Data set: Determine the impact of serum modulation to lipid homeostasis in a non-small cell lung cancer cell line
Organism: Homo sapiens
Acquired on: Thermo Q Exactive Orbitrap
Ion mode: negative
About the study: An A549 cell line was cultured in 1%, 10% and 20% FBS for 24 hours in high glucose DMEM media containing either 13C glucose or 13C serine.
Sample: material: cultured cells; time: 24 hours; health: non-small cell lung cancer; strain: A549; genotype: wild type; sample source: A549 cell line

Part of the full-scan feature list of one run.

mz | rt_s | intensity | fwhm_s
873.663 | 1115 | 2.0e5 | 9
867.643 | 1115 | 1.7e5 | 9
868.646 | 1115 | 1.6e5 | 9
866.639 | 1115 | 1.0e5 | 8
312.172 | 1115 | 1.0e5 | 9
776.556 | 1115 | 2.6e5 | 7
780.191 | 1115 | 1.8e5 | 997
799.568 | 1115 | 1.5e5 | 7
918.277 | 1115 | 1.2e5 | 6
1121.281 | 1115 | 1.0e5 | 26
775.554 | 1116 | 2.6e5 | 11
739.605 | 1116 | 2.6e5 | 8
956.201 | 1116 | 1.7e5 | 137
749.639 | 1116 | 1.5e5 | 6
1049.223 | 1116 | 1.5e5 | 134
757.565 | 1116 | 1.3e5 | 5
693.172 | 1116 | 1.3e5 | 136
1109.232 | 1116 | 1.1e5 | 8
816.523 | 1116 | 2.4e5 | 6
825.586 | 1116 | 2.0e5 | 20
787.527 | 1116 | 2.0e5 | 6
758.569 | 1116 | 1.3e5 | 5
929.181 | 1116 | 1.2e5 | 1001
827.565 | 1116 | 1.2e5 | 3
865.636 | 1116 | 1.1e5 | 6
1141.236 | 1116 | 9.8e4 | 6
821.199 | 1116 | 8.0e4 | 5
767.598 | 1117 | 1.9e5 | 4
922.235 | 1117 | 1.8e5 | 995
1148.242 | 1117 | 1.4e5 | 184
739.584 | 1118 | 2.0e5 | 8
771.641 | 1118 | 1.7e5 | 9
972.233 | 1118 | 1.5e5 | 140
717.153 | 1118 | 1.3e5 | 1003
801.573 | 1118 | 1.1e5 | 5
737.577 | 1118 | 1.7e5 | 9
754.556 | 1118 | 1.4e5 | 4
735.570 | 1118 | 1.3e5 | 8
800.568 | 1118 | 1.2e5 | 5
800.505 | 1118 | 1.2e5 | 5
795.183 | 1118 | 9.0e4 | 8
808.285 | 1119 | 2.0e5 | 5
865.226 | 1119 | 1.7e5 | 134
581.142 | 1119 | 1.6e5 | 82
741.591 | 1119 | 1.5e5 | 10
801.213 | 1119 | 1.5e5 | 146
813.154 | 1119 | 1.5e5 | 935
792.523 | 1119 | 1.2e5 | 9
775.654 | 1119 | 9.9e4 | 6
835.304 | 1119 | 1.8e5 | 5
769.634 | 1119 | 1.7e5 | 6
689.527 | 1119 | 1.4e5 | 8
768.630 | 1119 | 1.1e5 | 4
878.521 | 1119 | 9.7e4 | 3
827.590 | 1119 | 9.6e4 | 7
951.244 | 1119 | 8.2e4 | 5
762.611 | 1120 | 2.7e5 | 8
697.164 | 1120 | 1.8e5 | 133
313.079 | 1120 | 1.5e5 | 86
795.592 | 1120 | 1.5e5 | 9
877.168 | 1120 | 1.1e5 | 147
1177.250 | 1120 | 1.1e5 | 94
655.118 | 1120 | 7.9e4 | 4
877.224 | 1120 | 7.6e4 | 4
719.133 | 1120 | 7.3e4 | 7
712.533 | 1121 | 2.5e5 | 16
795.572 | 1121 | 1.9e5 | 10
655.162 | 1121 | 1.6e5 | 39
1057.268 | 1121 | 9.9e4 | 71
1141.740 | 1121 | 8.6e4 | 5
879.183 | 1121 | 8.3e4 | 6
844.205 | 1122 | 1.8e5 | 1004
801.594 | 1122 | 1.7e5 | 12
829.541 | 1122 | 2.2e5 | 7
803.602 | 1122 | 1.9e5 | 10
850.507 | 1122 | 1.6e5 | 6
804.523 | 1122 | 1.0e5 | 6
811.177 | 1122 | 1.0e5 | 11
807.631 | 1122 | 9.6e4 | 3
858.186 | 1122 | 8.1e4 | 8
507.121 | 1122 | 6.2e4 | 9
892.188 | 1123 | 1.6e5 | 1000
839.551 | 1123 | 1.6e5 | 6
762.551 | 1123 | 1.2e5 | 13
713.536 | 1123 | 1.0e5 | 7
1004.648 | 1123 | 8.9e4 | 3
913.636 | 1123 | 7.7e4 | 5
800.590 | 1123 | 1.5e5 | 13
851.526 | 1123 | 9.7e4 | 8
849.583 | 1123 | 8.8e4 | 3
946.612 | 1123 | 8.3e4 | 5
553.124 | 1123 | 7.5e4 | 32
239.060 | 1124 | 2.5e5 | 92
802.599 | 1124 | 2.0e5 | 11
584.527 | 1124 | 1.7e5 | 6
798.583 | 1124 | 1.2e5 | 9
875.191 | 1124 | 7.5e4 | 5
491.106 | 1124 | 7.2e4 | 4
730.158 | 1124 | 7.2e4 | 5
794.171 | 1124 | 6.8e4 | 8
805.607 | 1125 | 1.3e5 | 9
225.025 | 1125 | 7.2e4 | 4
1109.733 | 1125 | 7.0e4 | 6
825.192 | 1125 | 5.9e4 | 5
790.557 | 1126 | 2.2e5 | 11
451.452 | 1126 | 1.0e5 | 5
892.492 | 1126 | 7.6e4 | 5
941.635 | 1126 | 7.0e4 | 5
863.638 | 1127 | 1.5e5 | 21
864.619 | 1127 | 7.5e4 | 3
809.180 | 1127 | 6.7e4 | 13
570.139 | 1128 | 7.2e4 | 10
657.080 | 1128 | 7.0e4 | 8
411.385 | 1129 | 1.6e5 | 21
797.154 | 1129 | 8.4e4 | 14
879.183 | 1129 | 7.1e4 | 6
1121.223 | 1129 | 6.5e4 | 8
571.499 | 1129 | 1.4e5 | 9
823.615 | 1129 | 1.3e5 | 12
733.553 | 1129 | 1.1e5 | 4
885.148 | 1129 | 9.9e4 | 15
1007.180 | 1129 | 9.6e4 | 14
949.227 | 1129 | 7.0e4 | 6
949.185 | 1129 | 6.8e4 | 7
491.106 | 1129 | 5.6e4 | 3
943.166 | 1130 | 1.0e5 | 15
1135.207 | 1130 | 1.0e5 | 15
885.169 | 1130 | 7.5e4 | 5
773.578 | 1130 | 1.1e5 | 6
731.546 | 1130 | 7.6e4 | 5
756.147 | 1130 | 7.1e4 | 13
253.086 | 1130 | 6.7e4 | 14
767.606 | 1131 | 2.1e5 | 7
862.605 | 1131 | 1.8e5 | 10
761.587 | 1131 | 1.5e5 | 8
1167.252 | 1131 | 7.9e4 | 16
669.127 | 1131 | 7.6e4 | 12
911.195 | 1131 | 7.5e4 | 5
1039.224 | 1131 | 7.4e4 | 9
952.202 | 1131 | 6.3e4 | 3
495.479 | 1131 | 6.0e4 | 5
853.652 | 1132 | 1.2e5 | 10
1071.194 | 1132 | 1.1e5 | 15
563.102 | 1132 | 1.0e5 | 15
884.174 | 1132 | 9.3e4 | 16
1053.210 | 1132 | 8.7e4 | 14
989.197 | 1132 | 8.7e4 | 12
713.537 | 1132 | 8.7e4 | 6
879.152 | 1132 | 8.6e4 | 12
1103.238 | 1132 | 8.4e4 | 12
733.141 | 1132 | 8.0e4 | 15
1181.236 | 1132 | 7.6e4 | 14
1117.224 | 1132 | 7.5e4 | 12
598.519 | 1132 | 6.7e4 | 5
692.133 | 1132 | 6.6e4 | 4
815.138 | 1132 | 6.6e4 | 9
1141.741 | 1132 | 6.5e4 | 7
565.081 | 1132 | 6.4e4 | 11
821.549 | 1132 | 6.1e4 | 4
763.594 | 1132 | 2.2e5 | 6
818.539 | 1132 | 1.3e5 | 9
654.134 | 1132 | 1.2e5 | 16
693.127 | 1132 | 8.3e4 | 11
809.639 | 1132 | 6.8e4 | 4
948.189 | 1133 | 9.5e4 | 16
820.160 | 1133 | 8.5e4 | 14
757.574 | 1133 | 8.3e4 | 4
792.523 | 1133 | 2.3e5 | 6
738.581 | 1133 | 2.0e5 | 7
425.401 | 1133 | 1.4e5 | 53
733.564 | 1133 | 1.2e5 | 5
975.210 | 1133 | 7.6e4 | 12
807.632 | 1133 | 7.3e4 | 5
909.195 | 1133 | 6.5e4 | 4
265.148 | 1133 | 5.6e4 | 4
754.545 | 1134 | 2.0e5 | 6
743.598 | 1134 | 1.6e5 | 7
861.169 | 1134 | 9.8e4 | 14
757.141 | 1134 | 9.1e4 | 16
831.642 | 1135 | 2.3e5 | 12
837.662 | 1135 | 1.5e5 | 12
850.635 | 1135 | 1.2e5 | 12
731.557 | 1135 | 9.3e4 | 3
795.533 | 1135 | 9.2e4 | 4
509.495 | 1135 | 6.7e4 | 5
783.581 | 1135 | 1.1e5 | 6
886.587 | 1135 | 1.1e5 | 8
889.598 | 1135 | 1.0e5 | 11
827.627 | 1135 | 1.0e5 | 9
867.653 | 1135 | 7.8e4 | 5
874.676 | 1135 | 7.1e4 | 7
882.631 | 1136 | 1.8e5 | 11
771.601 | 1136 | 1.6e5 | 9
830.637 | 1136 | 1.4e5 | 12
836.659 | 1136 | 1.1e5 | 11
875.678 | 1136 | 1.0e5 | 22
769.596 | 1136 | 9.9e4 | 10
870.663 | 1136 | 6.9e4 | 7
495.479 | 1136 | 5.6e4 | 7
845.549 | 1136 | 1.9e5 | 6
829.635 | 1136 | 1.5e5 | 13
629.095 | 1136 | 1.0e5 | 16
479.070 | 1136 | 5.8e4 | 4
891.620 | 1137 | 2.3e5 | 8
778.623 | 1137 | 1.8e5 | 18
832.645 | 1137 | 1.6e5 | 13
828.632 | 1137 | 1.1e5 | 9
821.136 | 1137 | 1.0e5 | 17
872.669 | 1137 | 1.0e5 | 14
851.638 | 1137 | 8.3e4 | 8
832.509 | 1137 | 8.0e4 | 5
811.581 | 1137 | 7.4e4 | 4
593.067 | 1137 | 7.1e4 | 11
941.182 | 1137 | 6.2e4 | 5
491.107 | 1137 | 6.0e4 | 7
727.174 | 1137 | 5.7e4 | 3
835.655 | 1138 | 2.4e5 | 13
768.591 | 1138 | 1.6e5 | 8
885.641 | 1138 | 1.3e5 | 11
766.588 | 1138 | 1.1e5 | 8
883.635 | 1138 | 1.0e5 | 11
925.182 | 1138 | 8.6e4 | 12
811.178 | 1138 | 7.1e4 | 5
1045.217 | 1138 | 6.8e4 | 5
859.664 | 1138 | 6.0e4 | 5
813.598 | 1138 | 1.2e5 | 5
830.560 | 1138 | 9.3e4 | 8
821.155 | 1138 | 9.1e4 | 12
949.162 | 1138 | 7.6e4 | 14
885.169 | 1138 | 7.2e4 | 5
859.197 | 1138 | 7.2e4 | 4
1153.240 | 1138 | 5.7e4 | 7
770.598 | 1139 | 2.5e5 | 10
800.628 | 1139 | 2.2e5 | 8
801.631 | 1139 | 1.8e5 | 6
798.620 | 1139 | 1.6e5 | 9
797.618 | 1139 | 1.1e5 | 6
796.615 | 1139 | 9.4e4 | 6
949.227 | 1139 | 5.9e4 | 3
465.468 | 1139 | 6.9e4 | 2
713.159 | 1139 | 6.4e4 | 4
924.564 | 1139 | 6.2e4 | 5
769.159 | 1139 | 6.1e4 | 4
792.601 | 1140 | 2.1e5 | 5
882.592 | 1140 | 1.4e5 | 11
884.638 | 1140 | 6.5e4 | 8
777.173 | 1140 | 6.1e4 | 22
721.094 | 1140 | 6.1e4 | 3
759.571 | 1140 | 1.9e5 | 7
663.633 | 1140 | 1.5e5 | 8
683.149 | 1140 | 1.1e5 | 151
734.572 | 1140 | 1.0e5 | 17
795.573 | 1140 | 7.8e4 | 4
687.562 | 1140 | 6.9e4 | 4
545.099 | 1140 | 6.5e4 | 4
803.565 | 1141 | 2.3e5 | 6
633.561 | 1141 | 1.4e5 | 5
798.533 | 1141 | 9.7e4 | 5
688.565 | 1141 | 7.8e4 | 4
689.568 | 1141 | 7.7e4 | 3
545.158 | 1141 | 7.3e4 | 17
1121.223 | 1141 | 6.8e4 | 5
858.186 | 1141 | 6.6e4 | 4
719.133 | 1141 | 6.2e4 | 4
1018.275 | 1142 | 1.7e5 | 6
771.571 | 1142 | 1.6e5 | 9
1141.235 | 1142 | 9.7e4 | 11
686.557 | 1142 | 8.4e4 | 4
265.148 | 1142 | 7.5e4 | 5
657.081 | 1142 | 6.6e4 | 5
875.192 | 1142 | 5.5e4 | 4
674.517 | 1142 | 1.5e5 | 8
1121.282 | 1142 | 7.5e4 | 9
629.158 | 1142 | 7.2e4 | 11
733.643 | 1143 | 1.1e5 | 6
297.047 | 1143 | 7.5e4 | 24
836.511 | 1143 | 1.9e5 | 6
783.571 | 1143 | 1.5e5 | 6
763.530 | 1143 | 1.2e5 | 7
758.493 | 1144 | 2.4e5 | 7
738.549 | 1144 | 1.9e5 | 9
794.578 | 1144 | 1.3e5 | 9
729.631 | 1145 | 2.5e5 | 7
740.596 | 1145 | 1.9e5 | 8
739.594 | 1145 | 1.6e5 | 9
743.606 | 1145 | 1.5e5 | 9
797.549 | 1145 | 1.2e5 | 6
811.178 | 1145 | 8.8e4 | 12
961.200 | 1145 | 7.1e4 | 31
785.658 | 1145 | 2.3e5 | 13
741.600 | 1145 | 1.8e5 | 8
773.618 | 1145 | 1.7e5 | 11
742.603 | 1145 | 1.5e5 | 8
864.620 | 1145 | 1.3e5 | 15
741.560 | 1145 | 9.4e4 | 8
785.514 | 1145 | 9.3e4 | 6
795.184 | 1145 | 8.9e4 | 104
773.540 | 1145 | 7.9e4 | 6
545.099 | 1145 | 7.0e4 | 5
783.147 | 1145 | 6.8e4 | 5
570.140 | 1145 | 6.7e4 | 16
507.122 | 1145 | 6.3e4 | 10
793.684 | 1146 | 2.6e5 | 12
224.028 | 1146 | 1.1e5 | 91
812.676 | 1146 | 7.7e4 | 9
825.192 | 1146 | 6.6e4 | 10
529.053 | 1146 | 6.3e4 | 9
774.620 | 1146 | 1.5e5 | 8
745.613 | 1146 | 9.7e4 | 6
816.690 | 1146 | 8.0e4 | 11
999.262 | 1146 | 7.3e4 | 9
860.598 | 1146 | 7.0e4 | 6
730.158 | 1146 | 6.9e4 | 25
941.183 | 1146 | 6.2e4 | 7
493.086 | 1146 | 5.9e4 | 4
819.700 | 1147 | 1.6e5 | 14
809.200 | 1147 | 1.5e5 | 146
813.681 | 1147 | 1.4e5 | 14
786.662 | 1147 | 1.3e5 | 11
871.636 | 1147 | 1.0e5 | 12
803.203 | 1147 | 6.9e4 | 5
656.163 | 1147 | 6.9e4 | 5
1153.241 | 1147 | 6.8e4 | 5
949.228 | 1147 | 6.2e4 | 7
817.694 | 1148 | 1.7e5 | 15
730.580 | 1148 | 1.2e5 | 12
821.707 | 1148 | 1.1e5 | 12
875.649 | 1148 | 8.9e4 | 12
833.677 | 1148 | 8.7e4 | 8
863.609 | 1148 | 6.7e4 | 6
509.495 | 1148 | 6.6e4 | 10
951.245 | 1148 | 6.0e4 | 9
798.631 | 1148 | 1.8e5 | 14
835.530 | 1148 | 9.0e4 | 5
1173.747 | 1148 | 8.4e4 | 22
837.602 | 1148 | 8.4e4 | 3
719.133 | 1148 | 6.8e4 | 5
829.666 | 1148 | 6.7e4 | 7
887.620 | 1148 | 6.3e4 | 3
1121.282 | 1148 | 6.1e4 | 8
1014.202 | 1148 | 5.7e4 | 7
813.546 | 1149 | 1.5e5 | 5
879.184 | 1149 | 7.1e4 | 27
859.198 | 1149 | 7.0e4 | 12
886.527 | 1149 | 1.8e5 | 7
815.687 | 1149 | 1.7e5 | 14
835.594 | 1149 | 9.9e4 | 5
811.521 | 1149 | 9.9e4 | 6
1141.236 | 1149 | 8.4e4 | 5
889.537 | 1149 | 8.3e4 | 4
870.631 | 1149 | 7.7e4 | 12
814.684 | 1149 | 7.3e4 | 9
225.025 | 1149 | 7.2e4 | 6
733.591 | 1149 | 6.5e4 | 4
885.614 | 1149 | 5.7e4 | 4
655.119 | 1149 | 5.5e4 | 4
861.602 | 1150 | 2.1e5 | 12
926.581 | 1150 | 7.9e4 | 4
883.635 | 1150 | 7.9e4 | 5
713.159 | 1150 | 6.9e4 | 4
769.159 | 1151 | 5.7e4 | 6
884.608 | 1152 | 1.1e5 | 13
719.607 | 1152 | 9.4e4 | 4
495.479 | 1152 | 7.6e4 | 14
491.106 | 1152 | 6.9e4 | 12
783.586 | 1152 | 1.3e5 | 13
705.560 | 1152 | 1.2e5 | 7
1103.239 | 1152 | 8.0e4 | 11
1045.218 | 1152 | 6.2e4 | 5
885.641 | 1152 | 6.1e4 | 5
815.139 | 1153 | 5.5e4 | 5
765.590 | 1153 | 7.7e4 | 6
803.608 | 1153 | 7.6e4 | 4
975.211 | 1153 | 6.8e4 | 8
943.167 | 1154 | 8.0e4 | 9
774.621 | 1154 | 7.8e4 | 2
305.079 | 1154 | 5.9e4 | 4
843.630 | 1155 | 1.7e5 | 9
797.587 | 1155 | 1.1e5 | 5
654.134 | 1155 | 1.0e5 | 15
757.141 | 1155 | 9.0e4 | 12
879.153 | 1155 | 6.7e4 | 8
999.262 | 1155 | 6.4e4 | 4
660.595 | 1155 | 1.8e5 | 6
669.127 | 1155 | 8.5e4 | 14
1109.735 | 1155 | 7.6e4 | 7
1013.178 | 1155 | 6.8e4 | 9
593.067 | 1155 | 5.8e4 | 6
642.598 | 1156 | 1.2e5 | 5
906.696 | 1156 | 1.1e5 | 8
780.601 | 1156 | 8.5e4 | 5
756.580 | 1156 | 2.4e5 | 6
836.550 | 1156 | 2.0e5 | 6
773.577 | 1156 | 1.8e5 | 5
841.623 | 1156 | 1.7e5 | 11
782.608 | 1156 | 1.0e5 | 5
785.618 | 1156 | 1.0e5 | 5
784.615 | 1156 | 8.9e4 | 5
545.158 | 1156 | 5.9e4 | 9
597.598 | 1157 | 1.2e5 | 4
